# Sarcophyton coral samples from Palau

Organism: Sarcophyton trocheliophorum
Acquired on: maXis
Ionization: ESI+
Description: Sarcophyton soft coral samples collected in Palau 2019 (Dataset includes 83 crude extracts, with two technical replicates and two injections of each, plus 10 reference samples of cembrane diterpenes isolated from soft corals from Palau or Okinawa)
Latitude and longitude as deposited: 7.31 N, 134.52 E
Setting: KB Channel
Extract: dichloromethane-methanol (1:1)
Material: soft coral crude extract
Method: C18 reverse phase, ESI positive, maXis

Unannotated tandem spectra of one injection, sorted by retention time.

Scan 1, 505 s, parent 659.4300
# peak_mz,Int.
175.088,46
243.123,45
278.269,70
310.179,52
311.190,51
315.182,45
323.186,41
325.203,80
327.145,61
327.182,50
339.184,245
340.186,70
341.199,244
342.202,61
343.178,60
343.215,170
355.180,202
356.184,67
357.191,207
359.215,84
369.197,49
371.177,145
372.176,44
373.189,103
375.204,76
397.227,41
516.512,163
517.516,40
534.518,120
597.412,145
598.411,47
656.407,203
656.569,108
657.420,710
657.562,45
659.430,1000

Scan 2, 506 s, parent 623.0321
# peak_mz,Int.
289.930,47
331.943,78
333.939,45
351.951,72
393.964,169
413.972,134
415.966,124
455.983,166
457.979,48
475.989,163
477.986,333
540.004,840
541.006,93
558.015,251
623.032,1000

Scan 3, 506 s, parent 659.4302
# peak_mz,Int.
278.274,74
285.172,102
310.179,146
311.191,65
325.204,81
327.145,124
327.186,94
327.216,119
338.176,68
339.183,525
340.190,155
341.200,317
342.204,81
343.178,67
343.213,315
344.220,55
345.225,55
355.179,329
356.186,145
357.195,294
358.199,61
359.210,82
371.173,182
372.177,64
373.190,248
375.204,93
385.189,76
516.509,69
534.518,117
599.429,61
625.403,66
639.421,76
656.413,347
656.568,117
657.421,979
659.432,1000

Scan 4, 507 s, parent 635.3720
# peak_mz,Int.
317.196,34
321.172,69
337.167,1000
338.172,256
339.180,68
355.179,67
632.415,67
633.430,98

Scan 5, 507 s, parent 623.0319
# peak_mz,Int.
269.923,36
289.931,48
290.914,37
291.925,38
331.944,90
351.951,70
353.947,33
373.956,40
393.964,159
395.960,37
413.970,117
415.966,107
455.982,161
457.979,40
475.990,154
477.985,318
540.003,802
541.006,85
558.016,269
620.410,37
623.032,1000

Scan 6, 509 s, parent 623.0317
# peak_mz,Int.
269.924,35
289.931,42
331.944,97
351.952,67
353.948,36
393.964,158
413.970,114
415.965,114
455.983,159
457.979,57
475.989,184
477.985,320
540.004,846
541.007,95
558.015,267
620.411,163
620.911,130
621.414,66
623.032,1000

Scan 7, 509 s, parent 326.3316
# peak_mz,Int.
83.052,24
88.043,41
97.070,24
102.061,40
144.113,24
161.071,27
256.250,540
257.252,45
267.255,22
285.270,25
324.318,26
326.332,1000

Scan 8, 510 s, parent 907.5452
# peak_mz,Int.
109.072,5
147.093,6
159.094,5
313.263,13
314.263,6
339.183,7
355.179,6
651.302,39
652.300,16
653.310,6
659.361,58
660.362,20
661.371,8
745.492,15
746.489,8
767.468,5
768.458,5
851.554,6
852.552,7
903.569,8
904.611,8
904.709,6
905.593,12
907.544,1000

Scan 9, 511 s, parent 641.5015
# peak_mz,Int.
81.036,61
95.054,118
109.073,99
123.088,113
165.141,54
243.194,73
260.223,385
261.226,84
262.239,170
264.253,103
280.252,92
323.188,38
324.193,41
325.202,60
332.282,62
334.302,272
335.303,55
338.176,228
339.182,142
341.199,74
355.178,110
357.195,83
371.175,38
498.464,928
499.468,449
500.478,236
501.480,56
502.500,116
516.476,1000
517.479,412
518.489,286
519.494,73
520.506,164
621.406,49
623.490,78
639.417,348

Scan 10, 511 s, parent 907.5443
# peak_mz,Int.
119.058,45
135.089,58
184.056,38
207.979,59
313.163,43
330.253,40
338.181,37
339.183,59
390.028,43
425.224,43
439.258,48
445.268,38
465.327,38
484.319,39
485.245,89
500.482,41
515.270,38
518.488,38
538.520,58
543.383,39
587.219,52
587.554,52
651.291,57
659.362,53
681.432,38
767.471,380
768.480,172
769.472,74
839.495,42
847.578,40
851.557,80
904.606,80
905.464,45
905.538,40
905.591,62
907.543,1000

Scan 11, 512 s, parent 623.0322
# peak_mz,Int.
289.931,58
290.915,36
311.936,35
329.949,34
331.944,81
351.950,59
353.947,35
393.963,177
395.960,36
413.970,110
415.967,122
455.982,143
457.979,53
475.989,176
477.986,317
540.004,805
541.006,77
558.017,248
559.018,35
623.032,1000

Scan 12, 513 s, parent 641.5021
# peak_mz,Int.
95.054,98
97.070,43
109.072,95
119.059,55
121.073,47
123.089,57
133.075,69
243.197,51
260.222,305
261.231,49
262.241,212
264.253,57
280.251,129
332.284,55
334.300,228
335.306,59
338.174,72
339.181,62
341.195,74
355.181,92
356.181,47
357.192,101
371.172,48
498.463,640
499.466,266
500.479,292
501.479,52
502.497,174
516.474,1000
517.478,373
518.490,367
519.494,99
520.503,136
621.408,58
623.484,51
639.409,207

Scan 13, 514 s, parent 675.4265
# peak_mz,Int.
161.072,85
163.052,79
175.089,123
230.174,72
232.127,218
233.133,33
249.131,38
313.166,46
325.203,53
327.183,60
339.181,74
340.191,54
341.196,109
343.177,81
343.215,42
353.162,36
355.179,1000
356.185,201
357.192,108
371.174,110
373.191,52
419.199,65
449.262,316
450.266,69
503.311,55
529.512,98
530.521,37
547.525,75
548.531,38
629.420,70
657.413,87
658.421,80
672.458,53
673.418,111
673.450,120
675.428,335

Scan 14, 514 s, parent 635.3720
# peak_mz,Int.
121.073,34
133.074,60
151.088,44
171.095,41
175.091,39
177.071,45
225.148,33
313.166,31
315.181,33
321.173,1000
322.176,199
323.186,39
331.180,42
337.167,308
338.173,68
339.183,126
355.176,51
632.422,41
633.150,152
633.438,64
635.378,84

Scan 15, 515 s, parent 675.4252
# peak_mz,Int.
161.072,56
163.051,84
175.088,98
231.119,65
232.126,182
233.133,46
262.240,45
325.202,57
327.180,70
339.184,64
340.192,105
341.199,74
343.178,68
353.162,35
355.180,1000
356.184,227
357.193,69
371.174,118
372.177,38
373.187,46
449.261,224
450.264,61
503.311,56
529.513,54
547.525,89
612.428,33
629.424,66
657.417,73
658.417,73
672.452,225
673.445,151
673.530,37
675.426,224

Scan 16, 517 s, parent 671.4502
# peak_mz,Int.
133.075,8
161.074,8
189.107,8
213.109,7
231.120,8
232.124,12
262.238,37
308.284,10
315.183,14
325.200,9
329.165,9
337.168,8
339.180,9
341.198,10
355.179,248
356.183,55
357.190,12
371.171,14
373.193,34
374.193,9
415.204,65
416.206,19
528.512,44
529.515,18
530.523,8
546.523,48
547.527,12
548.535,11
611.429,129
612.433,62
613.434,15
651.430,8
669.428,17
671.451,1000

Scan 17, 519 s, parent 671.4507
# peak_mz,Int.
119.058,6
135.055,6
147.054,7
187.092,8
189.107,12
213.110,6
262.238,43
297.173,8
308.283,13
315.184,13
329.161,7
337.168,9
339.182,12
341.197,6
355.179,194
356.183,48
357.195,9
371.175,6
373.190,43
374.195,8
415.204,71
416.209,17
528.511,47
529.518,18
530.523,6
546.523,62
547.530,24
611.428,139
612.430,63
613.436,13
668.458,6
668.522,6
668.567,7
669.431,32
669.559,6
671.450,1000

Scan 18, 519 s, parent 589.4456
# peak_mz,Int.
85.032,150
127.048,130
131.060,208
137.070,206
147.057,190
157.078,120
167.063,133
169.079,426
171.095,229
185.076,211
185.112,297
187.090,220
189.108,142
191.086,198
195.098,306
197.076,339
203.087,122
203.125,131
213.109,877
214.113,121
215.091,237
223.095,113
231.121,557
253.144,174
269.176,157
271.154,107
279.161,388
289.171,100
297.173,843
298.176,238
315.185,1000
316.188,189
333.192,240
587.233,140
587.422,143
587.546,217

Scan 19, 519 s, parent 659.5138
# peak_mz,Int.
126.005,33
245.211,46
262.239,801
263.242,171
274.239,50
278.235,40
280.250,38
292.252,60
296.246,173
297.250,35
339.183,35
350.296,67
355.180,79
357.193,34
486.464,67
487.465,34
498.466,78
516.475,871
517.479,316
518.482,59
534.486,1000
535.489,389
536.493,103
641.502,30
656.419,48
657.430,131

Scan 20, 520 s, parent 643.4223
# peak_mz,Int.
121.073,21
195.098,20
213.109,17
260.225,29
262.237,72
264.255,57
280.251,31
325.204,19
327.147,161
328.148,33
334.301,17
339.181,29
345.160,24
355.179,22
357.195,33
387.172,107
388.176,23
498.463,51
500.479,100
501.482,47
502.498,60
503.497,20
516.473,59
517.478,29
518.491,97
519.494,33
520.505,80
521.508,23
522.522,56
583.394,44
584.396,18
640.422,23
640.520,32
641.420,65
641.517,29
643.420,1000

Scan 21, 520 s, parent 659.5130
# peak_mz,Int.
126.005,43
245.212,55
262.239,662
263.242,152
278.235,41
292.250,57
296.246,190
297.251,38
339.186,33
341.201,39
350.296,60
355.180,40
486.464,68
498.464,70
516.474,820
517.479,330
518.481,60
534.486,1000
535.489,373
536.492,71
641.503,45
656.410,42
656.575,39
657.434,183

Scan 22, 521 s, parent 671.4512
# peak_mz,Int.
262.238,28
263.242,7
315.183,7
325.209,7
329.161,7
337.168,11
339.182,8
341.198,6
355.180,209
356.183,46
357.188,8
373.191,33
415.203,54
416.206,13
528.512,33
529.517,15
546.523,40
547.524,14
548.528,7
611.427,149
612.432,76
613.436,19
668.580,9
669.437,15
671.451,1000

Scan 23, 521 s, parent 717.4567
# peak_mz,Int.
243.119,62
285.136,56
289.127,53
301.127,92
303.144,190
304.150,51
357.157,111
371.174,56
383.174,106
385.193,227
401.194,66
443.201,74
445.211,166
461.207,74
464.239,75
473.321,47
499.375,323
500.371,127
543.366,57
557.383,119
599.392,227
600.391,123
601.409,71
613.409,1000
614.411,410
615.415,101
641.439,312
642.440,178
657.438,50
658.439,47
699.449,195
700.445,76
714.468,63
714.514,65
715.453,97
717.459,860

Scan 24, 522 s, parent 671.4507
# peak_mz,Int.
95.056,8
119.061,10
145.076,7
151.088,9
187.089,7
189.108,7
213.111,9
231.120,8
262.238,37
308.283,11
315.184,12
325.206,15
329.163,8
337.170,14
339.183,15
341.195,7
355.179,213
356.183,50
357.188,8
371.175,8
373.191,32
374.190,8
415.203,55
416.207,21
417.215,7
528.514,45
529.516,26
546.520,53
547.524,16
611.427,178
612.431,65
613.433,15
668.479,8
668.559,9
669.430,35
671.450,1000

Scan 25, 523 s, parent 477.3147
# peak_mz,Int.
95.055,106
105.041,59
123.054,99
135.016,127
135.090,87
137.031,82
137.072,84
153.030,403
154.034,87
157.021,62
165.068,371
166.072,103
171.043,639
181.116,85
229.109,57
305.160,163
338.249,75
363.165,109
365.183,227
366.188,66
417.288,148
474.355,190
475.304,118
475.412,128
477.314,1000

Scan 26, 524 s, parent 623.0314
# peak_mz,Int.
289.931,43
297.196,43
309.208,37
331.944,77
351.951,53
353.947,39
393.964,148
413.972,98
415.966,100
455.983,152
457.980,45
475.990,155
477.985,281
478.985,38
540.004,754
541.005,82
558.015,248
623.032,1000

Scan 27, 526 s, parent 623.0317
# peak_mz,Int.
289.931,40
297.193,44
331.944,76
337.169,37
351.951,60
353.947,38
393.963,165
413.970,108
415.967,107
455.982,157
457.980,39
475.990,180
477.985,289
540.004,803
541.007,90
558.015,263
623.032,1000

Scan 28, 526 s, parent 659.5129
# peak_mz,Int.
95.055,39
126.003,50
245.212,49
262.239,803
263.240,133
274.240,46
278.235,47
280.251,33
292.250,35
296.246,179
297.251,43
325.203,60
339.183,58
341.199,48
350.294,69
355.181,81
356.183,36
357.195,42
369.196,165
370.198,41
429.223,81
486.463,65
487.468,37
498.466,61
516.474,823
517.477,291
518.483,41
534.486,992
535.489,346
536.494,68
597.414,82
639.429,75
641.502,38
656.421,33
656.572,39
657.434,1000

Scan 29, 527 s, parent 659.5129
# peak_mz,Int.
119.059,38
126.005,37
245.212,73
262.239,724
263.241,153
274.238,51
278.234,43
280.251,37
292.251,63
296.246,188
297.252,48
339.184,93
340.188,31
341.197,43
350.296,40
355.181,103
356.184,49
357.192,48
369.194,46
373.189,38
401.194,32
486.465,73
487.467,58
498.463,103
516.475,832
517.480,279
518.484,61
534.485,1000
535.489,353
536.492,85
597.418,37
641.501,39
656.407,31
656.436,42
656.574,65
657.433,408

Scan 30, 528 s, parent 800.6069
# peak_mz,Int.
86.064,5
104.077,165
105.081,8
132.077,75
133.078,7
178.085,13
184.053,63
185.056,8
301.167,5
355.179,6
472.360,12
518.485,9
544.357,15
797.528,9
798.487,7
798.536,10
798.633,6
800.607,1000

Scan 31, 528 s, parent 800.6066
# peak_mz,Int.
104.077,217
105.078,9
132.076,69
178.086,18
184.054,67
185.055,7
472.359,7
518.486,7
797.517,12
797.592,8
798.523,8
798.597,7
800.607,1000

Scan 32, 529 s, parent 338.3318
# peak_mz,Int.
83.017,144
83.053,236
85.068,125
93.036,174
95.056,84
97.072,131
100.045,184
102.063,75
107.056,119
109.036,85
109.073,177
111.051,117
111.087,78
121.074,77
125.068,109
128.080,103
135.090,182
139.087,84
142.099,120
143.059,84
145.076,96
149.072,122
149.110,260
156.117,157
163.128,89
181.135,83
197.114,93
213.112,78
254.233,77
256.251,201
268.246,91
270.266,1000
271.269,151
296.323,143
321.302,201
338.332,281

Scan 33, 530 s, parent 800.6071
# peak_mz,Int.
104.077,171
105.081,12
132.075,83
133.077,8
178.086,17
184.053,63
185.056,5
472.359,14
544.365,7
797.523,9
797.621,8
798.515,11
798.599,6
800.607,1000

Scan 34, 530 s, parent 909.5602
# peak_mz,Int.
313.264,8
653.318,28
654.315,13
659.363,62
660.365,25
747.500,11
851.559,7
909.559,1000

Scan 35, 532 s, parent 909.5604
# peak_mz,Int.
307.216,6
313.264,8
314.266,9
653.320,35
654.317,12
659.363,69
660.363,31
661.369,6
747.501,10
907.472,6
909.560,1000

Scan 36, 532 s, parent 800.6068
# peak_mz,Int.
86.063,6
104.077,179
132.075,79
178.087,19
184.053,59
185.056,7
337.264,5
355.172,6
472.359,15
544.354,13
797.524,10
797.628,7
798.530,6
800.607,1000

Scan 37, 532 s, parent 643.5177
# peak_mz,Int.
245.211,31
256.249,42
262.239,727
263.242,154
264.254,82
280.250,268
281.254,43
325.204,38
334.300,57
339.182,40
341.200,32
355.178,84
356.184,51
357.194,51
359.212,43
500.479,1000
501.483,381
502.492,173
516.471,32
518.490,985
519.494,406
520.504,160
522.521,71
625.502,46
640.514,39
641.428,101
641.517,43
643.525,81

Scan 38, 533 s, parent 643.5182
# peak_mz,Int.
95.054,37
97.070,30
119.058,30
245.211,36
262.239,651
263.241,131
280.250,242
281.253,54
334.301,36
500.480,903
501.483,386
502.490,89
518.490,1000
519.493,395
520.499,111
625.505,53

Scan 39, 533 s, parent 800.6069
# peak_mz,Int.
86.063,8
104.077,171
105.080,10
132.076,86
178.087,13
184.053,54
285.207,6
333.231,7
337.263,10
472.355,11
544.358,7
797.497,6
798.545,9
798.618,6
800.607,1000

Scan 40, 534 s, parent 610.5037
# peak_mz,Int.
81.037,46
84.996,115
95.055,54
107.057,18
109.034,16
109.071,50
121.074,17
123.053,23
123.089,33
133.075,17
135.092,19
144.076,44
149.109,21
151.124,142
152.127,17
157.025,17
165.143,33
173.110,15
175.127,73
177.070,19
193.140,81
239.220,34
257.233,48
295.177,246
296.180,46
297.193,16
325.209,20
339.186,14
351.231,38
354.256,14
355.180,35
357.195,26
607.400,20
608.398,24
608.677,21
610.504,1000
